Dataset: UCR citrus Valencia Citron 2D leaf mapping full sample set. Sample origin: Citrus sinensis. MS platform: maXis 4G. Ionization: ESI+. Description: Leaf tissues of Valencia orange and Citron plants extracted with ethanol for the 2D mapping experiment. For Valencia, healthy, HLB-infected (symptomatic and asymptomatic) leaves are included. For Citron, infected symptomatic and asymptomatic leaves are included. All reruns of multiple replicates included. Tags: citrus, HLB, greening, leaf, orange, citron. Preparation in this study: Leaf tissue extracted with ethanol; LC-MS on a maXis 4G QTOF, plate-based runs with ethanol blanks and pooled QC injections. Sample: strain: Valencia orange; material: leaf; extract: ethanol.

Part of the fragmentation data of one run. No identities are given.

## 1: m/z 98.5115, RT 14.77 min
87.0036:100 96.0085:80 97.0087:25 86.0052:9 88.0028:7 88.0226:5 77.9982:4 86.0403:2 90.9472:2 79.0171:2 83.9962:2

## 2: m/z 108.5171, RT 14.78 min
87.0035:100 96.0077:48 86.0057:22 95.0110:14 97.0322:9 77.9993:8 106.0305:6 87.1128:5 104.0143:3 89.9337:3 98.0114:3 81.9981:3 90.9473:2 97.0038:2 97.9541:2 99.9465:2 105.0164:2

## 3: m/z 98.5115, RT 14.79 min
87.0036:100 96.0085:73 97.0080:10 95.0114:7 88.0040:5 77.9978:4

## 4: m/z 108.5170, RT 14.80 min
87.0029:100 96.0088:52 95.0103:18 86.0051:18 97.0278:18 106.0331:10 105.0129:5 88.0268:5 90.9509:4 89.9411:3 88.0031:3 98.0105:3 99.0089:3 106.0149:3 78.0028:3 99.9451:3

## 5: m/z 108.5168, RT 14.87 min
87.0037:100 96.0083:52 86.0060:16 97.0287:11 105.0141:9 106.0329:6 77.9986:6 90.9457:5 98.0121:4 90.0192:3 106.0141:3 81.9419:3 82.9957:3 95.0121:3 97.9901:2

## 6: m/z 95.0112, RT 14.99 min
87.0040:100 86.0082:25 79.9968:24 79.0021:21 76.9996:18 92.9473:18 88.0026:15 90.9435:10

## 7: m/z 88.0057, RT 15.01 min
79.0151:100 86.0060:89 88.0065:89 78.0007:86 76.9332:74 81.9377:49 79.9458:37
